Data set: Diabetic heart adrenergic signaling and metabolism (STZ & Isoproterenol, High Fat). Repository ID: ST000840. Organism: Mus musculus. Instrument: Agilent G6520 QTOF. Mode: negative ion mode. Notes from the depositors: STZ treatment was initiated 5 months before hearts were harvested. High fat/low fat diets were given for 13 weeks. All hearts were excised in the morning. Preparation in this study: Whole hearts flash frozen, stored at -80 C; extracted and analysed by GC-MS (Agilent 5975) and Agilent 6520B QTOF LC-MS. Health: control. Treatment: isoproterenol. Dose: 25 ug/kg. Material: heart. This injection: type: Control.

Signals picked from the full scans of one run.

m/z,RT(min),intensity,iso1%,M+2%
525.111,9.44,1.6e3,-,-
599.057,9.44,1.5e3,-,-
183.008,9.44,1.4e3,-,-
373.981,9.44,1.2e3,-,-
234.033,9.44,1.0e3,-,-
708.077,9.44,1.0e3,-,-
633.959,9.44,9.9e2,-,-
912.095,9.44,8.5e2,-,-
126.993,9.44,8.2e2,-,-
433.008,9.44,7.7e2,-,-
503.128,9.46,3.3e3,-,-
576.007,9.46,2.7e3,19,69
561.084,9.46,2.3e3,-,-
400.084,9.46,1.5e3,-,-
707.153,9.46,1.4e3,-,-
329.073,9.46,1.4e3,-,-
746.050,9.46,1.2e3,-,-
854.145,9.46,1.1e3,-,-
563.079,9.46,1.0e3,-,-
358.066,9.46,9.6e2,-,-
211.069,9.46,9.5e2,-,-
633.967,9.46,9.3e2,-,-
765.106,9.46,9.1e2,-,-
417.016,9.46,8.5e2,-,-
767.100,9.46,7.7e2,-,-
804.008,9.46,7.7e2,-,-
429.014,9.47,3.6e3,-,-
262.968,9.47,1.6e3,-,-
150.010,9.47,1.6e3,-,-
488.968,9.47,1.4e3,-,-
1053.568,9.47,1.4e3,-,-
172.053,9.47,1.2e3,-,-
657.015,9.47,1.1e3,-,-
930.529,9.47,7.8e2,-,-
226.989,9.49,2.9e3,-,-
397.055,9.49,1.8e3,-,-
486.971,9.49,1.6e3,-,-
583.064,9.49,9.7e2,-,-
149.025,9.49,9.0e2,-,-
198.950,9.49,7.9e2,-,-
249.035,9.50,3.6e3,-,-
450.995,9.50,1.8e3,-,-
206.007,9.50,1.4e3,-,-
411.971,9.50,1.2e3,-,-
271.985,9.50,1.1e3,-,-
542.030,9.50,9.9e2,-,-
828.967,9.50,9.3e2,-,-
958.216,9.50,9.3e2,-,-
264.984,9.52,2.8e3,-,-
260.968,9.52,1.9e3,-,-
256.225,9.52,1.4e3,-,-
327.219,9.52,1.3e3,-,-
792.521,9.52,1.3e3,-,-
452.993,9.52,1.2e3,-,-
619.041,9.52,9.0e2,-,-
597.984,9.52,8.8e2,-,-
655.019,9.52,7.8e2,-,-
415.019,9.54,2.5e3,-,-
463.024,9.54,1.7e3,-,-
395.037,9.54,1.6e3,-,-
282.949,9.54,1.5e3,-,-
455.009,9.54,1.5e3,-,-
562.012,9.54,8.6e2,-,-
819.541,9.54,8.5e2,-,-
658.552,9.54,7.8e2,-,-
315.103,9.55,9.1e2,-,-
442.117,9.55,8.6e2,-,-
284.950,9.55,8.6e2,-,-
103.034,9.57,2.7e3,-,-
790.493,9.57,1.6e3,-,-
266.982,9.57,1.2e3,-,-
469.926,9.57,9.4e2,-,-
520.979,9.59,1.2e3,-,-
472.977,9.59,9.1e2,-,-
828.955,9.59,8.2e2,-,-
431.938,9.59,8.1e2,-,-
413.973,9.59,8.0e2,-,-
330.953,9.60,3.7e3,-,-
312.988,9.60,2.3e3,-,-
378.957,9.60,1.8e3,-,-
204.054,9.60,1.3e3,-,-
590.232,9.60,1.2e3,-,-
332.952,9.60,1.2e3,-,-
429.944,9.60,1.0e3,-,-
693.942,9.60,7.7e2,-,-
138.048,9.62,1.5e3,-,-
436.914,9.62,1.4e3,-,-
428.900,9.62,1.0e3,-,-
322.941,9.62,9.9e2,-,-
535.905,9.62,8.6e2,-,-
342.905,9.62,8.1e2,-,-
370.944,9.64,1.9e3,-,-
418.951,9.64,8.4e2,-,-
388.908,9.65,1.9e3,-,-
390.906,9.65,1.2e3,-,-
222.922,9.65,1.1e3,-,-
494.869,9.65,8.7e2,-,-
406.142,9.65,7.8e2,-,-
446.863,9.65,7.7e2,-,-
539.121,9.67,1.3e3,-,-
443.115,9.67,1.0e3,-,-
138.935,9.67,9.1e2,-,-
324.939,9.67,8.9e2,-,-
642.535,9.67,8.5e2,-,-
269.952,9.69,1.4e3,-,-
434.911,9.69,9.3e2,-,-
247.032,9.69,8.9e2,-,-
599.210,9.69,8.3e2,58,-
340.906,9.69,8.0e2,-,-
248.958,9.70,1.1e3,-,-
289.039,9.70,9.1e2,-,-
289.915,9.70,9.0e2,-,-
156.948,9.72,1.3e3,-,-
864.547,9.72,1.3e3,59,-
908.508,9.72,1.2e3,-,-
546.262,9.72,1.0e3,-,-
476.909,9.72,9.0e2,-,-
969.510,9.72,8.6e2,-,-
287.918,9.74,2.7e3,-,-
327.909,9.74,2.0e3,-,-
164.971,9.74,1.7e3,-,-
198.954,9.74,1.6e3,-,-
335.925,9.74,1.5e3,-,-
832.519,9.74,8.2e2,-,-
524.280,9.75,2.3e3,47,-
180.997,9.75,1.7e3,-,-
345.875,9.75,1.5e3,-,-
347.876,9.75,1.2e3,-,-
249.031,9.75,1.1e3,-,-
98.946,9.75,8.9e2,-,-
354.844,9.75,8.9e2,-,-
433.871,9.75,8.4e2,-,-
465.110,9.75,8.3e2,-,-
145.162,9.75,8.1e2,-,-
393.880,9.77,1.6e3,-,-
280.224,9.77,1.3e3,-,-
991.938,9.77,1.1e3,-,-
204.904,9.77,1.0e3,-,-
270.932,9.77,9.8e2,-,-
458.809,9.77,8.7e2,-,-
405.140,9.79,2.3e3,34,-
289.919,9.79,1.2e3,-,-
154.937,9.79,1.2e3,-,-
93.029,9.79,8.0e2,-,-
116.961,9.80,3.4e3,-,-
400.853,9.80,1.4e3,-,-
233.032,9.80,1.0e3,-,-
375.912,9.80,8.5e2,-,-
967.517,9.82,2.5e3,58,-
907.502,9.82,1.6e3,-,-
392.840,9.82,1.3e3,-,-
385.866,9.82,9.4e2,-,-
451.837,9.82,9.0e2,-,-
176.975,9.84,2.6e3,-,-
162.952,9.84,2.3e3,-,-
352.849,9.84,2.0e3,-,-
251.021,9.84,9.5e2,-,-
773.494,9.84,8.2e2,-,-
285.090,9.84,8.0e2,-,-
294.891,9.85,2.9e3,-,-
304.844,9.85,2.3e3,-,-
246.968,9.85,1.6e3,-,-
691.950,9.85,7.8e2,-,-
286.879,9.87,2.6e3,-,-
204.960,9.87,2.1e3,-,-
334.883,9.87,1.3e3,-,-
329.914,9.87,9.9e2,-,-
271.089,9.87,9.6e2,-,-
395.882,9.87,9.5e2,-,-
346.835,9.87,8.7e2,-,-
412.805,9.87,8.1e2,-,-
180.918,9.89,3.3e3,-,-
240.871,9.89,2.0e3,-,-
208.010,9.89,1.0e3,-,-
248.884,9.90,2.0e3,-,-
410.805,9.90,1.3e3,-,-
344.837,9.90,1.2e3,-,-
166.000,9.90,9.3e2,-,-
820.474,9.90,9.2e2,-,-
387.869,9.90,9.2e2,-,-
231.970,9.92,9.4e2,-,-
412.801,9.92,8.4e2,-,-
238.874,9.94,2.6e3,-,-
306.841,9.94,1.5e3,-,-
258.980,9.94,9.1e2,-,-
207.058,9.95,3.4e3,-,-
133.043,9.95,1.2e3,-,-
74.021,9.97,1.2e3,-,-
298.829,9.97,7.9e2,-,-
198.883,9.99,3.1e3,-,-
161.986,9.99,1.7e3,-,-
182.915,9.99,1.2e3,-,-
233.992,9.99,1.1e3,-,-
269.957,9.99,1.1e3,-,-
210.977,9.99,1.0e3,-,-
364.798,9.99,1.0e3,-,-
258.977,9.99,1.0e3,-,-
282.240,10.00,1.1e3,-,-
1025.470,10.00,7.9e2,49,-
153.020,10.02,2.8e3,-,-
260.834,10.02,9.8e2,-,-
301.046,10.02,9.0e2,-,-
256.840,10.04,3.0e3,-,-
200.879,10.04,2.2e3,-,-
325.093,10.04,2.1e3,-,-
362.802,10.04,9.3e2,-,-
258.836,10.05,3.0e3,-,-
142.013,10.05,9.8e2,-,-
314.795,10.05,8.5e2,-,-
114.014,10.09,2.4e3,-,-
316.793,10.09,1.3e3,-,-
198.946,10.10,8.0e2,-,-
113.029,10.12,3.1e3,-,-
188.995,10.12,2.6e3,-,-
285.085,10.12,1.0e3,-,-
747.484,10.12,8.3e2,-,-
318.792,10.12,8.0e2,-,-
152.927,10.13,1.2e3,-,-
181.000,10.13,1.1e3,-,-
190.993,10.13,1.1e3,-,-
132.041,10.13,8.3e2,-,-
248.827,10.15,1.4e3,-,-
250.823,10.18,1.7e3,-,-
519.091,10.18,1.1e3,-,-
819.545,10.18,1.0e3,-,-
820.462,10.20,1.4e3,52,-
357.825,10.20,1.3e3,-,-
793.528,10.20,7.9e2,77,-
265.134,10.20,7.7e2,-,-
325.019,10.22,1.2e3,-,-
252.821,10.22,8.4e2,-,-
913.540,10.23,1.2e3,-,-
405.141,10.23,1.1e3,-,-
271.985,10.23,9.3e2,-,-
421.210,10.25,2.4e3,27,-
182.000,10.25,2.2e3,-,-
818.542,10.25,1.7e3,-,-
136.884,10.25,1.7e3,-,-
355.829,10.25,1.2e3,-,-
232.912,10.25,9.1e2,-,-
658.559,10.25,7.9e2,-,-
360.111,10.27,1.7e3,-,-
137.028,10.27,1.4e3,-,-
325.020,10.27,1.2e3,-,-
235.027,10.28,2.4e3,-,-
125.997,10.28,1.2e3,-,-
991.923,10.28,9.2e2,-,-
775.522,10.30,3.4e3,72,31
912.538,10.30,3.0e3,-,-
110.066,10.30,1.8e3,-,-
862.523,10.32,1.7e3,-,-
959.945,10.32,1.5e3,-,-
635.187,10.32,1.3e3,52,-
345.074,10.32,1.2e3,-,-
703.471,10.32,1.2e3,-,-
211.085,10.32,9.5e2,-,-
846.458,10.32,8.9e2,-,-
357.162,10.32,8.3e2,-,-
152.875,10.33,3.8e3,-,-
500.618,10.33,1.3e3,-,-
384.702,10.33,8.5e2,-,-
790.503,10.35,1.0e3,-,-
96.916,10.35,1.0e3,-,-
209.014,10.35,7.8e2,-,-
944.480,10.37,3.1e3,-,-
247.030,10.37,3.0e3,-,-
926.491,10.37,2.7e3,63,-
367.228,10.37,1.5e3,-,-
274.043,10.37,1.4e3,-,-
560.572,10.37,1.3e3,-,-
929.493,10.37,1.3e3,56,-
135.023,10.37,1.3e3,-,-
984.448,10.37,1.1e3,69,-
198.944,10.37,1.0e3,-,-
194.896,10.37,9.7e2,-,-
247.102,10.37,9.6e2,-,-
160.834,10.37,9.4e2,-,-
1061.389,10.37,9.2e2,-,-
386.702,10.37,8.5e2,-,-
258.909,10.38,3.1e3,-,-
1001.434,10.38,1.8e3,55,74
215.024,10.38,1.7e3,-,-
444.656,10.38,1.6e3,-,-
187.097,10.38,1.2e3,-,-
324.748,10.38,1.1e3,-,-
558.573,10.38,8.6e2,-,-
502.613,10.40,1.7e3,-,-
750.516,10.40,1.5e3,-,-
442.661,10.40,1.4e3,-,-
208.835,10.40,1.3e3,-,-
314.892,10.40,9.2e2,-,-
330.739,10.40,8.8e2,-,-
271.994,10.40,8.2e2,-,-
822.441,10.40,8.1e2,-,-
212.829,10.40,7.9e2,-,-
330.907,10.40,7.8e2,-,-
232.109,10.42,2.7e3,-,-
945.477,10.42,2.7e3,49,-
326.746,10.42,2.1e3,-,-
312.897,10.42,1.8e3,-,-
328.743,10.42,1.7e3,-,-
210.832,10.42,1.6e3,-,-
562.567,10.42,1.1e3,-,-
446.654,10.42,1.0e3,-,-
162.831,10.42,8.8e2,-,-
738.471,10.42,8.5e2,-,-
336.078,10.42,8.2e2,-,-
871.535,10.43,3.4e3,33,-
928.489,10.43,2.4e3,-,-
232.914,10.43,1.6e3,-,-
154.872,10.43,1.5e3,-,-
986.446,10.43,1.3e3,55,49
504.611,10.43,9.9e2,-,-
821.460,10.43,9.0e2,-,-
257.913,10.43,7.7e2,-,-
208.924,10.45,2.1e3,-,-
272.783,10.45,2.0e3,-,-
195.034,10.45,1.9e3,-,-
160.053,10.45,1.4e3,-,-
835.505,10.45,1.2e3,-,-
304.084,10.47,3.4e3,24,-
254.025,10.47,1.6e3,-,-
144.041,10.47,1.1e3,-,-
132.912,10.47,1.1e3,-,-
253.040,10.47,8.0e2,-,-
701.167,10.47,7.7e2,-,-
469.082,10.48,1.0e3,-,-
202.101,10.48,8.6e2,-,-
270.962,10.50,3.4e3,-,-
269.967,10.50,1.1e3,-,-
271.985,10.50,9.2e2,-,-
142.014,10.50,7.7e2,-,-
256.840,10.52,3.0e3,-,-
982.538,10.52,2.0e3,-,-
316.794,10.52,1.0e3,-,-
198.954,10.52,9.5e2,-,-
422.755,10.52,8.3e2,-,-
198.883,10.53,3.0e3,-,-
258.836,10.53,2.9e3,-,-
176.035,10.53,2.4e3,21,-
908.508,10.53,1.0e3,-,-
260.834,10.53,8.5e2,-,-
304.844,10.55,2.4e3,-,-
306.840,10.55,1.4e3,-,-
352.849,10.57,1.6e3,-,-
344.836,10.57,1.3e3,-,-
180.997,10.57,1.0e3,-,-
503.157,10.57,9.3e2,-,-
204.958,10.57,9.1e2,-,-
286.879,10.58,2.2e3,-,-
294.891,10.58,1.8e3,-,-
204.902,10.58,1.0e3,-,-
404.791,10.58,9.1e2,-,-
846.468,10.58,7.7e2,-,-
238.874,10.60,2.5e3,-,-
240.871,10.60,1.8e3,-,-
190.984,10.60,1.5e3,-,-
392.839,10.60,9.7e2,-,-
167.032,10.60,9.2e2,-,-
346.834,10.60,8.7e2,-,-
458.810,10.60,8.2e2,-,-
468.763,10.60,7.9e2,-,-
228.921,10.62,2.4e3,-,-
200.879,10.62,1.9e3,-,-
162.952,10.63,1.4e3,-,-
362.801,10.63,1.2e3,-,-
364.798,10.63,1.0e3,-,-
400.852,10.63,9.6e2,-,-
334.884,10.63,8.2e2,-,-
412.801,10.63,8.1e2,-,-
216.963,10.65,2.3e3,-,-
168.957,10.65,1.8e3,-,-
208.950,10.65,1.5e3,-,-
244.991,10.65,1.2e3,-,-
172.014,10.65,1.1e3,-,-
206.982,10.65,1.1e3,-,-
214.945,10.65,1.0e3,-,-
280.967,10.65,9.0e2,-,-
288.876,10.65,8.1e2,-,-
417.106,10.65,7.7e2,-,-
129.010,10.67,3.4e3,-,-
293.022,10.67,2.9e3,-,-
143.045,10.67,1.7e3,-,-
410.806,10.67,1.3e3,-,-
997.530,10.67,1.1e3,47,-
256.952,10.67,9.1e2,-,-
144.962,10.67,8.8e2,-,-
223.008,10.68,3.8e3,-,-
150.990,10.68,2.5e3,-,-
130.044,10.68,1.4e3,-,-
271.991,10.68,1.2e3,-,-
397.061,10.68,8.9e2,-,-
170.953,10.68,7.7e2,-,-
87.004,10.70,3.6e3,-,-
130.047,10.72,1.3e3,-,-
215.038,10.72,7.9e2,-,-
135.038,10.73,9.5e2,-,-
117.017,10.73,9.2e2,-,-
103.034,10.75,2.4e3,-,-
236.018,10.75,8.1e2,-,-
